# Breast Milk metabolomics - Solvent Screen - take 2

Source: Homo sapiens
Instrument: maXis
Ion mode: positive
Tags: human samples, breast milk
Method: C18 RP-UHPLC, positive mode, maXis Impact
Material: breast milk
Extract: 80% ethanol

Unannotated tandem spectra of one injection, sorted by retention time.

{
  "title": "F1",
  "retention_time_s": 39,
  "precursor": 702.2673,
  "mzs": [85.0286,91.0377,127.0388,145.0496,163.0592,164.0640,191.0387,272.0639,281.0702,325.1132,343.1221,353.0909,357.2123,362.0968,363.1016,365.1047],
  "intensities": [56,40,56,352,999,91,46,158,58,319,109,116,43,730,44,342]
}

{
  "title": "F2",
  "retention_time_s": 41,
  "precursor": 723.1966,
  "mzs": [321.0531,381.0782,382.0814,383.0799],
  "intensities": [50,999,140,135]
}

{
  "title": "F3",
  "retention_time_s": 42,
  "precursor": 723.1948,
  "mzs": [381.0794,382.0816,383.0778,384.1104,483.1013],
  "intensities": [999,165,126,48,46]
}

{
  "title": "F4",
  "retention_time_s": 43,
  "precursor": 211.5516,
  "mzs": [82.9797,84.9613,85.0295,97.0276,98.9745,100.9748,108.9619,109.0286,110.9739,112.9908,118.0266,119.0147,124.9912,128.0062,128.0250,128.0451,128.9827,129.9569,131.0857,146.9958,158.9960,170.9953,174.9853,177.0092,179.0266,187.9774,200.9721,201.0117],
  "intensities": [122,131,120,383,999,115,122,131,409,370,132,158,219,110,232,132,304,117,114,109,180,127,114,109,153,136,115,176]
}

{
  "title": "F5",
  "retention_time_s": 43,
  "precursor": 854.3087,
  "mzs": [126.0573,138.0539,139.0572,144.0656,168.0654,186.0758,204.0863,205.0893,365.1039,366.1366,367.1411,368.1381,488.8764,511.1633,512.1745,513.1649,808.9943],
  "intensities": [64,115,52,61,213,241,986,98,166,381,70,43,41,999,181,130,47]
}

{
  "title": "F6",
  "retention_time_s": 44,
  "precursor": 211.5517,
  "mzs": [82.9344,84.9598,97.0290,98.9741,99.0131,99.9757,101.0031,104.9590,110.9464,110.9746,111.0197,117.0214,119.0222,121.0609,124.9889,128.0175,128.9841,129.0204,129.9864,137.0423,140.9611,140.9869,142.9994,152.9799,153.0340,174.9853,177.0047,201.0075],
  "intensities": [102,102,243,999,99,118,104,117,112,589,115,129,220,126,136,101,168,102,118,109,102,184,109,109,104,128,243,313]
}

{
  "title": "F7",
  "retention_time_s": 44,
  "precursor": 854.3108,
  "mzs": [126.0532,127.0602,138.0536,146.0573,168.0641,186.0755,204.0865,205.0898,365.1061,366.1396,367.1415,435.0887,511.1635,511.3527,511.9597,512.0378,512.1714,513.1679],
  "intensities": [122,47,201,48,245,208,760,47,240,235,81,41,999,40,60,50,314,72]
}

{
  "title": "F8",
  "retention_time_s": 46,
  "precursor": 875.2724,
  "mzs": [204.0796,353.0924,362.0975,363.0978,364.0934,533.1537,533.6549],
  "intensities": [46,64,999,146,50,108,81]
}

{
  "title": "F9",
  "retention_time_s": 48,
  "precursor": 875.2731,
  "mzs": [281.0675,353.0918,362.0957,363.0980,533.1530,533.6573],
  "intensities": [55,59,999,121,54,101]
}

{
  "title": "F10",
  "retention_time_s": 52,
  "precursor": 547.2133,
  "mzs": [132.0803,146.0611,188.0706,189.0734,205.0971,365.1056],
  "intensities": [47,176,999,191,301,44]
}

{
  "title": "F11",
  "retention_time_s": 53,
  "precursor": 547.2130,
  "mzs": [132.0802,146.0608,188.0702,189.0733,205.0960,206.0996,235.1246],
  "intensities": [61,91,999,223,261,61,47]
}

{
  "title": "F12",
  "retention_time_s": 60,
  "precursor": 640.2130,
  "mzs": [106.9029,132.8993,135.9370,136.0616,137.0625,245.1328,261.0287,267.9737,278.0972,295.1353,298.0961,299.1018,305.0809,310.1295,318.9908,321.0484,321.0844,331.0457,336.0268,362.1108,364.0048,365.1072,371.3464,388.0567,408.0771,420.0587,462.9922,484.0495],
  "intensities": [83,95,122,999,179,87,190,98,84,89,545,89,86,84,81,151,89,104,103,100,109,232,114,109,100,86,122,112]
}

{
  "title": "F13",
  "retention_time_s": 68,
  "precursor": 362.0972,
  "mzs": [85.0279,91.0366,97.0308,102.0897,108.0177,110.0103,123.1213,127.0400,140.0233,145.0507,148.0244,154.0267,155.0300,161.0284,161.1032,163.0270,182.0288,185.0426,189.0081,190.9985,191.0370,201.0069,212.9511,261.0246,305.0796,321.0495,322.0561,347.0847],
  "intensities": [448,702,330,636,353,344,320,669,386,768,443,452,320,693,330,368,528,400,438,386,999,438,320,877,495,452,358,462]
}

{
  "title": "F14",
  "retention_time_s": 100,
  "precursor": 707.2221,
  "mzs": [126.0482,144.0798,145.0262,163.0573,177.9380,186.0746,203.0464,204.0882,221.1163,249.0233,321.0560,353.0925,365.1051,366.1141,367.1181,387.2740,395.8693,408.3383,417.0737,421.9517,455.5157,456.5090,461.8638,489.8975,506.8321,508.8840,557.3708,565.9691],
  "intensities": [92,78,100,96,89,127,83,181,89,93,85,93,999,141,81,106,92,88,110,105,86,95,81,93,79,108,98,96]
}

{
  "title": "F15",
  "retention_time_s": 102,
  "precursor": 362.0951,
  "mzs": [108.0178,118.9941,128.0716,140.0258,140.9947,145.0490,145.9662,147.0586,152.0202,155.0310,163.0614,173.0214,191.0383,200.0153,200.0434,200.8737,201.0143,202.9273,220.0267,255.9026,261.0279,263.1305,286.8811,305.0801,339.2156,347.0893,349.8722,353.0886],
  "intensities": [640,601,718,650,601,999,718,737,630,699,931,689,882,708,892,669,727,659,592,679,979,611,699,708,611,882,912,621]
}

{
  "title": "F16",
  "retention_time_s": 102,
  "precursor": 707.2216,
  "mzs": [69.0967,138.0564,139.0582,144.0701,163.0597,182.0398,186.0745,204.0872,218.0437,279.2354,281.0789,283.8855,301.2112,345.9972,365.1060,366.1078,367.1100,419.0001,426.2173,442.0310,460.4291,466.3132,511.3487,531.9661,553.7719,556.1509,600.9858,610.4432],
  "intensities": [135,91,99,94,112,132,96,170,112,104,89,107,109,92,999,173,147,104,92,99,129,134,112,102,92,99,114,96]
}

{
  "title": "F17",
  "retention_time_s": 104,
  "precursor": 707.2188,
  "mzs": [126.0547,130.0476,138.0520,144.0677,168.0628,186.0762,204.0866,205.0994,249.0011,313.9465,332.9616,365.1033,366.1067,366.1582,368.2077,387.9233,391.2665,414.8676,423.4226,479.8377,483.0263,497.8714,521.7856,558.2388,559.9331,585.8571,591.5245,643.9982],
  "intensities": [90,106,96,108,103,94,184,86,89,96,80,999,224,160,100,103,128,104,100,82,80,79,80,94,101,93,87,122]
}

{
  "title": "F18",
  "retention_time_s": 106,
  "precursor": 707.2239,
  "mzs": [137.0681,138.0521,144.0646,186.0751,205.1052,263.0661,280.0400,326.1304,350.0284,356.8003,365.1037,366.1083,377.0802,388.9541,395.3828,417.0411,420.0833,423.0793,425.2247,440.0564,458.9587,513.5224,542.9904,553.2902,578.0836,584.0160,617.0724,642.8473],
  "intensities": [113,81,89,72,79,83,75,74,69,71,999,203,78,72,89,69,99,70,80,79,93,98,92,83,69,75,71,79]
}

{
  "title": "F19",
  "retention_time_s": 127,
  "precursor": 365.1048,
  "mzs": [107.0200,123.0441,138.0613,146.0045,155.8976,167.1055,171.0838,178.9230,191.0370,212.8874,221.0540,261.0224,270.9267,287.1706,289.0906,296.8417,300.9454,304.8342,305.3759,305.9285,307.8857,325.8896,328.2085,339.2264,345.0140,347.0924,359.2315,365.1069],
  "intensities": [139,95,116,96,83,90,86,90,129,95,132,103,111,85,99,104,111,91,108,85,132,106,135,124,106,139,83,999]
}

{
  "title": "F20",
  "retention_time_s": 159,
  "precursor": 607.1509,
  "mzs": [186.0331,226.0241,279.0921,281.0891,301.0713,302.0755,304.0667,329.0679,371.0680],
  "intensities": [45,42,67,41,999,147,57,125,69]
}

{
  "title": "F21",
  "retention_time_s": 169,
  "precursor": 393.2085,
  "mzs": [149.0237,151.0412,169.9935,173.0579,179.0320,189.0447,190.1149,200.9976,202.0842,207.0257,223.8351,230.0341,247.0888,248.9007,253.9473,254.9271,260.9711,276.2040,284.9045,295.8664,303.0009,309.9018,311.1730,326.3815,327.1613,338.9007,354.8828,393.2093],
  "intensities": [158,97,92,103,106,105,89,86,105,89,86,87,91,91,86,117,98,91,97,133,92,106,87,108,91,91,109,999]
}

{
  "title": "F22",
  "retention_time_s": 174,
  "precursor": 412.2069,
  "mzs": [86.0966,101.9925,115.0757,125.0040,136.0760,164.0894,173.0867,181.0620,184.0736,185.0733,193.9995,216.1630,218.0494,238.1120,272.0600,287.0560,288.0100,295.9724,296.0716,305.9076,324.0261,324.2373,332.9035,337.8986,350.2067,353.1855,373.3562,386.9059],
  "intensities": [80,74,66,103,89,70,77,69,999,106,75,69,66,88,73,65,71,82,81,70,65,78,78,73,82,74,66,69]
}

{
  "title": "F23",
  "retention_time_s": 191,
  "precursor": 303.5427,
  "mzs": [76.9295,89.0367,99.0423,105.0339,109.0984,112.0563,116.0483,133.0338,133.0728,144.0428,145.0444,160.9908,163.9740,172.0381,176.9862,183.9988,188.9827,191.9852,196.8972,202.0160,211.0283,220.0244,238.9398,246.0060,254.8910,256.0475,264.0144,286.2032],
  "intensities": [182,145,177,149,154,145,236,152,250,859,245,208,147,999,163,161,175,147,261,376,217,154,208,257,170,156,266,208]
}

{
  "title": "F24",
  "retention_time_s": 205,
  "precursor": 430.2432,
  "mzs": [81.0732,84.0900,99.0441,102.0897,112.0823,115.0392,123.1176,124.1152,129.1154,133.0506,135.0716,136.0622,159.0654,160.1133,160.9647,173.0267,176.0892,207.0001,216.1245,217.0059,217.1255,228.0186,236.9786,242.1367,252.9949,260.9970,352.2451,430.2379],
  "intensities": [105,84,206,101,95,163,148,91,100,86,86,109,187,89,95,104,119,117,999,88,273,87,91,104,88,91,87,102]
}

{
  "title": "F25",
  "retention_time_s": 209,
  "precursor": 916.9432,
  "mzs": [104.0560,110.0979,116.0738,124.0739,129.1008,167.0335,171.1124,184.0770,199.0659,204.0841,215.1424,242.1492,260.1399,270.1380,284.1298,340.1497,344.1172,351.1597,453.9338,527.7557,547.5344,573.7986,614.6296,622.7886,661.0025,703.6988,716.8859,782.0257],
  "intensities": [839,759,719,639,679,639,769,659,869,719,939,999,639,649,709,639,639,669,689,659,679,639,759,769,639,799,699,739]
}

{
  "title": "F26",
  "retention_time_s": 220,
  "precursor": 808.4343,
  "mzs": [110.0730,136.0756,169.1310,183.1491,205.1162,211.1439,212.1007,230.1103,266.1265,280.1018,280.1645,282.1810,298.1743,413.7184,414.2316,420.2265,427.7072,448.2307,450.2110,476.2406,476.7350,519.2629,572.8281,578.2650,615.3613,691.3486,692.3452,729.3998],
  "intensities": [294,391,357,372,461,365,348,444,300,281,547,420,256,258,431,292,456,999,270,290,520,262,496,471,277,393,266,270]
}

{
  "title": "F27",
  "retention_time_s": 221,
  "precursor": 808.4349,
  "mzs": [84.0461,110.0722,136.0743,137.0802,169.1320,183.1470,184.1540,197.1272,211.1415,252.1059,282.1840,332.1785,334.1870,360.1838,420.2325,426.2324,427.7132,450.2063,456.2760,476.2374,525.7690,572.3210,576.2940,576.8027,578.2684,615.3524,691.3531,729.4001],
  "intensities": [420,512,346,313,999,471,289,308,423,753,404,753,485,466,330,292,311,330,450,356,490,295,367,292,404,431,498,429]
}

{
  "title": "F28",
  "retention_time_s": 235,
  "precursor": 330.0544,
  "mzs": [91.9571,108.0433,123.1193,127.0470,154.0598,156.0118,156.0768,157.0797,161.0707,161.9968,170.0534,171.0581,173.0590,181.0034,212.0395,214.0829,216.0246,230.0445,231.0375,245.1039,251.0055,266.9757,288.0470,305.0534,306.0609,311.0791,311.1073,312.0714],
  "intensities": [215,999,252,330,357,973,582,280,231,268,383,215,275,233,514,307,228,299,296,532,262,294,378,270,273,417,257,239]
}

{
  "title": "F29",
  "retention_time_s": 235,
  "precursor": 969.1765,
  "mzs": [104.0528,156.0121,204.0817,311.0799,313.0801,333.0577,334.0643,335.0610,367.0345,369.0234,385.0487,386.0605,450.0734,505.0705,513.0778,513.5684,534.2478,552.0288,593.0784,599.1505,659.1008,660.1000,660.2131,661.1019,662.1047,681.0802,711.3251,826.7567],
  "intensities": [72,73,44,244,52,65,56,46,65,48,269,67,48,46,118,50,46,70,47,45,999,389,68,208,49,46,54,47]
}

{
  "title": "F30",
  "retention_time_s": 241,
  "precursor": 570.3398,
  "mzs": [86.0991,104.1124,105.1099,110.0646,142.0467,165.1250,179.1013,184.0726,185.0809,202.1029,211.1421,215.1345,230.0915,256.0839,264.0666,313.0878,343.8447,347.8374,364.2437,373.1937,401.3503,412.2199,415.9659,427.3631,442.2401,452.5461,453.3415,570.3424],
  "intensities": [61,44,68,49,45,50,49,999,106,138,46,44,50,44,46,74,48,44,48,45,45,48,51,45,53,55,55,48]
}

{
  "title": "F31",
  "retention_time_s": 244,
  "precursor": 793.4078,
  "mzs": [101.0707,183.1480,184.1527,185.0551,197.1236,203.0737,211.1435,213.0851,228.1740,231.0648,256.1261,284.1267,285.1296,329.1115,339.2035,381.1778,425.1333,443.1393,466.2588,486.1818,514.1772,546.3056,622.3398,693.7731,719.9078,755.3998,763.9203,764.4326],
  "intensities": [303,386,194,340,286,252,307,999,254,192,226,773,243,188,194,230,293,205,190,199,390,243,199,243,231,235,645,352]
}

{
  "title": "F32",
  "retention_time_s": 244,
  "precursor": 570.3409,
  "mzs": [97.1115,102.0649,104.1066,111.0428,124.9967,149.0955,163.0699,166.0633,167.9805,175.1302,184.0731,185.0772,215.0482,229.1457,285.1363,286.1308,308.1582,314.3801,337.9903,345.0180,350.9217,373.8676,376.4436,437.1212,452.2445,454.4004,520.3474,570.3338],
  "intensities": [74,62,206,61,61,65,72,59,68,60,999,148,68,95,61,65,65,62,69,71,68,76,84,66,133,63,63,116]
}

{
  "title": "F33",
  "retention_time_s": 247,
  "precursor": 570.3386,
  "mzs": [89.0559,104.1064,144.9807,152.1452,184.0738,184.1137,185.0749,186.0799,189.9945,253.1213,257.0647,261.0207,291.0854,293.2107,294.1082,334.1709,355.9034,367.2434,379.8764,385.1940,396.2450,413.2090,413.2741,429.1816,435.0953,452.2611,505.2489,553.3405],
  "intensities": [90,271,88,82,999,81,85,130,95,85,85,86,113,91,81,84,81,87,82,86,81,100,92,81,95,91,87,95]
}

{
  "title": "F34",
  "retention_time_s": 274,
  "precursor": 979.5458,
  "mzs": [101.0699,120.0773,169.0966,177.1023,183.1487,197.1259,198.1260,199.1073,205.1239,211.1430,226.1182,268.1663,282.1823,310.2156,340.1639,367.2354,382.2399,422.2392,436.2555,453.2409,480.3157,566.3275,572.3300,649.6702,812.4713,830.0063,834.4624,975.5584],
  "intensities": [232,189,314,208,299,286,251,188,199,310,999,251,282,334,306,199,182,204,178,241,240,466,227,182,186,188,238,193]
}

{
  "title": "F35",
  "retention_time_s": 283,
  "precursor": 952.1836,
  "mzs": [86.0970,141.1009,183.1481,185.1644,191.0837,197.1246,205.1178,211.1463,213.1599,226.1169,228.1312,252.1058,261.1222,261.1540,310.2151,354.1760,365.2202,423.2973,453.2526,520.2787,553.3206,615.3641,663.3934,675.3593,729.3996,762.4569,862.4792,876.5131],
  "intensities": [183,168,999,509,201,188,184,295,367,651,309,299,204,174,330,300,211,212,266,191,272,179,257,179,217,183,174,282]
}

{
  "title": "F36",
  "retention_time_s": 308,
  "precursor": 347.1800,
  "mzs": [93.0678,94.0061,94.0755,107.0878,122.0977,125.0990,133.0642,144.9805,151.1022,152.0648,158.0695,162.9225,163.9976,167.9957,181.0218,194.1185,197.0962,205.0765,207.1343,213.1223,225.0740,226.2157,227.2210,231.9920,239.0976,251.9805,262.9336,300.9729],
  "intensities": [114,101,98,82,114,101,103,85,84,96,95,110,99,96,93,109,90,82,84,126,101,999,120,88,117,87,88,93]
}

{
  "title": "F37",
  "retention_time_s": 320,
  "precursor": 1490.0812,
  "mzs": [159.0876,183.1488,211.1422,215.1504,226.1159,245.1268,268.1302,286.1409,323.1697,356.1911,381.2127,399.2242,410.2489,436.2577,437.2578,493.2804,507.2206,511.2848,624.3729,625.3766,697.3835,834.5041,887.4775,888.4807,905.4966,1021.5496,1060.6174,1292.7031],
  "intensities": [288,451,555,297,999,374,714,716,332,330,679,447,288,767,316,346,564,447,620,318,292,370,372,335,309,302,309,337]
}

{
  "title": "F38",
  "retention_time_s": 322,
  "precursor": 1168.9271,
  "mzs": [115.0841,159.0905,169.1328,183.1483,198.1225,211.1438,226.1185,227.1216,257.1232,268.1347,282.1844,294.1780,323.1729,354.1777,388.1658,415.2535,426.2365,436.2530,453.2472,470.2397,511.2877,565.3014,598.3029,624.3732,640.3797,890.0152,1059.6215,1143.6414],
  "intensities": [231,194,201,853,200,599,999,226,187,240,334,298,232,216,200,251,185,258,193,214,187,190,270,262,206,267,228,206]
}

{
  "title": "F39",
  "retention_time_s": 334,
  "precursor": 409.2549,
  "mzs": [107.0881,131.0879,133.0985,137.0912,140.0020,154.0784,165.0507,171.0447,189.0199,191.0836,192.9955,201.0735,202.0981,211.0648,213.0004,217.0963,225.0500,233.8912,282.9112,311.9241,315.1238,319.2414,325.1625,332.9069,348.8907,369.8762,391.3644,409.2531],
  "intensities": [47,41,42,43,49,42,58,45,51,42,46,46,42,43,47,45,48,44,57,51,45,53,44,45,43,47,43,999]
}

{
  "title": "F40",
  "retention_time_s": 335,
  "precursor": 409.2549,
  "mzs": [79.0559,107.0488,108.0073,116.0480,164.1454,164.9614,179.0389,181.0539,185.0480,195.0364,201.1610,227.0827,229.0757,253.1368,279.2286,285.0953,288.2226,299.1925,300.1389,317.2137,319.2202,329.8744,336.0739,338.3994,339.2300,360.3271,373.1955,409.2543],
  "intensities": [83,72,64,71,70,71,60,63,77,80,74,90,63,111,61,77,63,71,66,62,89,70,65,82,68,69,69,999]
}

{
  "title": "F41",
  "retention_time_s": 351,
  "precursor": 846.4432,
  "mzs": [107.0838,111.0431,119.0852,120.0882,129.0535,135.0798,136.0840,147.0653,281.1378,282.1429,415.2110,416.2144,417.2166,437.1920],
  "intensities": [46,41,999,112,86,428,57,106,270,82,776,195,69,258]
}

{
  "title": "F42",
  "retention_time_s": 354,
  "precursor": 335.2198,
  "mzs": [81.0321,113.0569,114.0929,117.0679,121.1028,123.1217,127.0077,132.0278,133.0990,135.0787,135.1169,141.0708,142.1181,149.1444,151.0148,152.0646,185.1432,202.1102,212.0621,224.1720,230.0950,235.1281,293.1788,294.2402,315.0755,318.2487,333.1947,335.2190],
  "intensities": [116,75,75,85,87,73,74,78,84,78,79,73,89,104,103,77,77,77,79,83,73,73,72,71,86,79,73,999]
}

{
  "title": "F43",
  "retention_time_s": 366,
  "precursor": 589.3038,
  "mzs": [124.0863,125.0951,182.0274,186.0258,200.0385,200.1473,204.0432,214.1531,230.1516,231.1566,245.1701,246.1468,256.1011,262.1406,280.0991,293.2130,296.1324,298.1122,302.1767,310.1080,328.1195,336.1193,352.1201,361.1683,386.2722,424.2146,448.2147,466.2242],
  "intensities": [370,304,423,410,423,300,999,329,406,342,256,562,834,355,937,410,335,690,262,838,728,329,763,326,249,498,432,622]
}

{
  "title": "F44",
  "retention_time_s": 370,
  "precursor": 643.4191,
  "mzs": [331.1893,333.2031,334.2062,335.2182,336.2233],
  "intensities": [59,999,224,178,43]
}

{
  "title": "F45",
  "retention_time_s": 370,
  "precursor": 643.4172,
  "mzs": [331.1862,333.2033,334.2081,335.2189,344.0225,367.1732],
  "intensities": [135,999,265,202,45,47]
}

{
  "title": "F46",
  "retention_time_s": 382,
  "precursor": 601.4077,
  "mzs": [289.1814,291.1921,292.1989,331.1851,333.1364,333.2025,334.2057,335.2138,339.2894],
  "intensities": [77,999,94,41,61,579,125,42,47]
}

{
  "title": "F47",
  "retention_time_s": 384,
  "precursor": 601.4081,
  "mzs": [177.1250,219.1717,289.1768,291.1920,292.1974,325.1730,331.1832,333.2035,334.2057,335.2133,340.2935,349.1815],
  "intensities": [42,43,68,535,81,44,46,999,281,89,46,40]
}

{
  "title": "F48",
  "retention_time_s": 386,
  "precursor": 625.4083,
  "mzs": [315.1935,316.1976,333.2035,334.2062,540.0084,622.0290,623.0331],
  "intensities": [409,98,999,220,40,186,100]
}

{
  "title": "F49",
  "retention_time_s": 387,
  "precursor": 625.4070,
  "mzs": [156.0776,257.1416,275.1555,315.1924,317.2033,331.1791,333.2036,334.2064,335.2144,349.1692,355.1823,367.1780,368.1797,540.0031,622.0280,623.0325],
  "intensities": [55,59,61,260,45,48,999,216,52,86,46,129,46,62,315,101]
}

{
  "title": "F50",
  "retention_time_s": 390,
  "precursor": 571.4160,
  "mzs": [104.1059,143.0223,151.1196,152.0564,173.0791,178.8382,181.0516,184.0746,186.0298,243.0427,276.0855,276.1581,291.1566,293.2055,295.2195,297.2025,298.1997,307.1576,308.1340,310.1122,310.1963,315.1930,331.1851,333.1987,366.2196,366.8629,419.1714,457.1253],
  "intensities": [95,86,123,90,86,102,95,85,129,96,93,96,89,86,108,999,285,90,85,162,92,179,98,90,89,85,86,99]
}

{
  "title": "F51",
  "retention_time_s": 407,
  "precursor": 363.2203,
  "mzs": [66.0784,77.0059,86.9895,104.9999,105.0243,106.0031,106.9965,123.0775,123.1172,130.0729,131.0838,159.0111,163.0752,164.0134,177.0210,179.0165,182.9371,195.0358,198.0804,203.0552,219.1728,231.0066,240.1384,291.1569,301.2187,302.8909,309.2380,361.2234],
  "intensities": [65,47,52,999,139,59,78,98,51,63,46,53,63,57,90,51,52,135,53,55,59,52,47,53,53,58,46,60]
}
